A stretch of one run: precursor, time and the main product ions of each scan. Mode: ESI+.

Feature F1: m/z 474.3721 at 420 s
99.0472; 600
107.0906; 640
142.0717; 680
149.0209; 667
209.1181; 747
210.1142; 747
215.1384; 640
217.1254; 626
226.9531; 733
241.9478; 626
249.1372; 680
259.2028; 613
261.1903; 600
299.1199; 706
311.2561; 1000
317.1688; 600
326.9672; 600
337.1704; 933
360.8799; 987
371.1709; 626
378.8687; 613
382.8543; 600
415.0235; 626
437.7636; 640
443.2616; 640
455.1159; 706
455.3495; 613
471.2874; 667

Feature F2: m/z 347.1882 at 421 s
74.0726; 127
117.0728; 232
153.0204; 207
165.0216; 123
197.0990; 132
210.1172; 148
220.1464; 150
221.1143; 218
233.1528; 184
234.1555; 159
235.1320; 498
260.1792; 168
261.1471; 350
267.1983; 184
273.1850; 246
274.1929; 1000
275.1625; 471
275.1902; 289
276.1658; 234
277.7019; 123
284.2180; 136
296.6842; 127
307.2195; 125
315.1909; 139
329.2077; 205
345.1651; 152
345.2022; 186
345.2415; 725

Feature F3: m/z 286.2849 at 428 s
133.1002; 661
165.0703; 726
171.0724; 1000
178.0837; 742
179.0813; 564
183.1422; 613
207.1358; 693
237.1206; 597
241.1591; 629
248.1518; 693
271.8192; 693
284.2940; 532
284.3321; 806

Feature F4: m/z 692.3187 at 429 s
123.0441; 73
168.0295; 66
231.1419; 69
232.1475; 76
249.1388; 68
283.1720; 71
287.1622; 85
288.9389; 66
296.1599; 82
301.1651; 77
313.1774; 184
314.1791; 170
341.2113; 173
342.2113; 108
345.2596; 74
355.2799; 88
356.3732; 79
357.1980; 107
359.2184; 1000
360.2221; 128
361.2333; 122
375.1967; 73
377.2272; 71
415.1617; 66
485.2304; 71
523.2206; 66
547.2660; 69
579.2785; 74

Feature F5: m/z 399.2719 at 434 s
128.0419; 303
157.1001; 336
173.0541; 320
197.0821; 295
213.8092; 353
251.0606; 336
270.7273; 303
282.0943; 344
283.2556; 303
321.2380; 1000
322.2477; 312
329.6687; 320
346.9221; 443
352.7823; 312
353.1675; 353
361.2823; 328
365.2697; 287
397.1586; 328
397.3729; 426

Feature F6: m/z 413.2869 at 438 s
109.0994; 149
151.0691; 149
177.0890; 170
198.1539; 149
211.1486; 136
249.1185; 182
261.1601; 136
267.3189; 152
272.1310; 155
298.9377; 155
299.0960; 179
311.2599; 242
312.2677; 139
326.2011; 152
335.2291; 142
340.7363; 142
345.2399; 1000
346.2408; 721
347.1920; 152
347.2460; 136
357.7348; 158
358.7822; 149
367.3347; 139
386.4500; 170
388.8858; 158
391.2032; 139
392.3615; 133
411.2489; 239

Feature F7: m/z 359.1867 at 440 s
133.0703; 199
149.1862; 235
151.0708; 285
192.1180; 217
193.0483; 203
193.0844; 484
212.0635; 231
217.1225; 174
220.9336; 345
232.1437; 306
234.1233; 278
243.2323; 178
245.1475; 178
257.1496; 310
271.1686; 256
272.1735; 481
273.1451; 1000
274.8334; 221
275.0414; 189
288.9205; 342
303.1614; 192
313.1811; 423
314.1862; 288
341.2111; 402
342.2159; 263
356.2841; 256
357.2121; 253
357.2945; 313

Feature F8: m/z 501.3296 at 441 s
121.0998; 569
158.9668; 554
169.0993; 754
187.0934; 692
201.0024; 677
226.9482; 815
229.1578; 554
232.1293; 569
251.0953; 1000
259.0875; 784
262.8690; 661
268.2145; 661
277.0951; 692
285.1515; 569
301.8976; 707
322.2334; 692
339.2900; 615
401.2350; 631
411.4950; 569
421.2674; 569
431.1544; 615
439.1057; 569
440.3329; 661
442.3401; 600
482.3230; 754
484.3535; 784
485.0591; 754
499.3368; 585

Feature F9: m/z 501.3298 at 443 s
156.0714; 641
167.1019; 594
169.0502; 578
204.1557; 625
207.1844; 766
253.1370; 703
254.1388; 719
275.1503; 625
277.2542; 578
291.2000; 578
315.1621; 703
327.2877; 547
366.8349; 828
393.2017; 578
418.2374; 813
421.2674; 1000
435.2602; 562
441.2314; 656
446.2169; 610
452.2372; 562
453.2834; 594
456.3185; 641
463.2415; 547
499.3327; 985
499.3680; 375

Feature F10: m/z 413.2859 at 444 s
84.9154; 924
132.0802; 981
137.0817; 660
208.0909; 1000
229.0343; 830
241.1962; 660
245.1133; 717
247.1306; 944
253.1213; 717
265.1396; 868
277.1714; 792
287.0000; 1000
297.6793; 717
343.1361; 830
345.2339; 528
351.9529; 773
356.8430; 773
372.1726; 830
375.1893; 735
380.7658; 717
398.3100; 698
411.3458; 924

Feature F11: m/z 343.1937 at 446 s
68.9132; 532
91.0611; 575
107.0886; 543
117.0685; 532
119.0844; 479
123.0374; 543
165.0703; 1000
181.0956; 479
191.1008; 500
214.1266; 479
225.1648; 489
232.1568; 532
247.1682; 479
249.1845; 638
255.2221; 521
263.1533; 585
268.1299; 489
272.1704; 479
275.1537; 756
281.6901; 543
290.2702; 543
299.2021; 553
305.2341; 532
306.7244; 521
320.1988; 628
327.2213; 745
333.2130; 543
341.2065; 1000

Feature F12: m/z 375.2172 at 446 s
129.0711; 538
153.0229; 500
176.0073; 700
192.0320; 663
195.0365; 500
196.9565; 538
226.1217; 650
235.0317; 613
235.0989; 688
235.1294; 513
243.1136; 700
247.1744; 638
251.1015; 988
261.1182; 1000
262.1242; 500
269.0433; 513
287.1214; 513
291.1186; 500
318.7663; 500
322.1657; 550
331.2195; 575
335.2350; 538
340.7143; 725
342.1819; 550
356.2267; 525
364.7527; 713
373.2288; 613
373.2371; 500

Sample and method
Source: Cyanobacteria
MS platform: maXis
Preparation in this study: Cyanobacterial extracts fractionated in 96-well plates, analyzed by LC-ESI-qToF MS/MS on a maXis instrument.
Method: LC-ESI-qToF MS/MS, maXis
Dataset: Cyanobacteria
MassIVE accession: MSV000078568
